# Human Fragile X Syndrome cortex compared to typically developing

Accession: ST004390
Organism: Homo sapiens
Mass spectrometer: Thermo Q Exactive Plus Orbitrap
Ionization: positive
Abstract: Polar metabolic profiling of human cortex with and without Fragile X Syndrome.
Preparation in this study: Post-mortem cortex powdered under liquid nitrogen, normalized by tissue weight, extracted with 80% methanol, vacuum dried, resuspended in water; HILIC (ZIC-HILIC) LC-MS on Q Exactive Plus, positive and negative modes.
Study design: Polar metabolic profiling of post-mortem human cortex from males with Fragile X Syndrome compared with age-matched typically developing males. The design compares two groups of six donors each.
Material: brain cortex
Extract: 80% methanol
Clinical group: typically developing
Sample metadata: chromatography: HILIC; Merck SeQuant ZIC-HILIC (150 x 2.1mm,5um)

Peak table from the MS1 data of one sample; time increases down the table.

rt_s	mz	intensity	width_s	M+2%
544	215.154	3.7e5	11	-
544	184.181	3.2e5	75	-
544	220.019	1.4e5	18	-
544	279.093	1.3e5	61	-
544	172.116	1.3e5	46	-
546	428.036	5.4e5	24	-
546	452.217	3.1e5	21	-
546	156.084	2.8e5	20	-
546	766.698	2.8e5	16	-
546	263.111	1.8e5	14	-
546	766.776	1.8e5	9	-
546	664.740	1.6e5	23	-
546	219.134	1.3e5	14	-
546	167.154	1.2e5	34	-
547	712.150	3.8e5	9	-
547	156.071	3.1e5	11	-
547	617.948	2.5e5	30	-
547	284.053	2.3e5	20	-
547	830.673	2.0e5	16	-
547	303.067	1.5e5	13	-
547	241.119	1.3e5	10	-
547	96.045	9.7e4	24	-
547	378.071	8.4e4	13	-
547	139.050	7.8e4	23	-
547	373.322	6.4e4	7	-
547	131.163	6.3e4	48	-
549	112.051	2.7e5	23	-
549	664.539	1.8e5	13	-
549	618.198	1.7e5	16	-
549	511.096	1.5e5	11	-
550	305.080	5.0e5	19	-
550	188.055	2.1e5	19	-
550	113.000	8.2e4	12	-
550	156.027	7.4e4	7	-
550	194.028	6.3e4	13	-
551	664.606	2.2e5	21	-
551	138.055	1.4e5	49	-
551	124.041	1.2e5	38	-
551	711.791	1.1e5	16	-
551	292.103	1.1e5	16	-
551	169.097	7.7e4	54	-
551	705.939	7.6e4	14	-
553	275.052	4.9e5	19	-
553	249.108	4.5e5	24	-
553	289.052	2.2e5	10	-
553	178.009	2.1e5	13	-
553	618.073	1.7e5	39	-
553	310.113	1.5e5	19	-
553	197.041	1.5e5	14	-
553	270.100	8.6e4	13	-
553	333.140	7.6e4	20	-
553	142.123	6.4e4	28	-
554	215.154	4.6e5	7	-
554	185.111	4.4e5	29	-
554	275.135	3.6e5	17	-
554	204.087	1.9e5	36	-
554	365.105	1.9e5	23	-
554	608.089	1.4e5	19	-
554	324.059	1.3e5	17	-
554	300.084	9.1e4	13	-
554	450.158	8.0e4	6	-
554	271.090	7.9e4	12	-
554	101.071	7.6e4	28	-
554	147.169	7.1e4	19	-
554	178.035	6.5e4	52	-
554	282.118	6.3e4	13	-
556	146.027	5.8e5	23	-
556	664.674	1.8e5	16	-
556	100.022	1.2e5	19	-
556	233.126	1.1e5	14	-
556	456.201	1.0e5	13	-
556	664.474	9.8e4	22	-
556	172.170	8.2e4	59	-
556	156.158	8.0e4	41	-
556	333.188	6.8e4	12	-
556	249.063	6.8e4	10	-
557	119.086	5.7e5	63	-
557	126.103	2.3e5	20	-
557	198.076	2.1e5	19	-
557	297.034	1.1e5	19	-
557	97.992	9.0e4	44	-
557	298.052	7.7e4	19	-
557	290.171	6.9e4	12	-
559	109.076	1.5e5	23	-
559	363.187	1.5e5	19	-
559	417.377	9.9e4	54	-
559	314.075	7.4e4	10	-
559	215.223	6.5e4	10	-
559	134.118	5.7e4	12	-
560	250.051	2.3e5	17	-
560	212.087	2.2e5	19	-
560	298.101	1.6e5	13	-
560	258.145	9.8e4	10	-
560	271.143	8.3e4	15	-
560	182.030	7.6e4	7	-
560	257.161	4.0e4	9	-
562	303.177	4.7e5	17	-
562	260.053	3.2e5	19	-
562	234.077	2.8e5	23	-
562	213.048	1.5e5	13	-
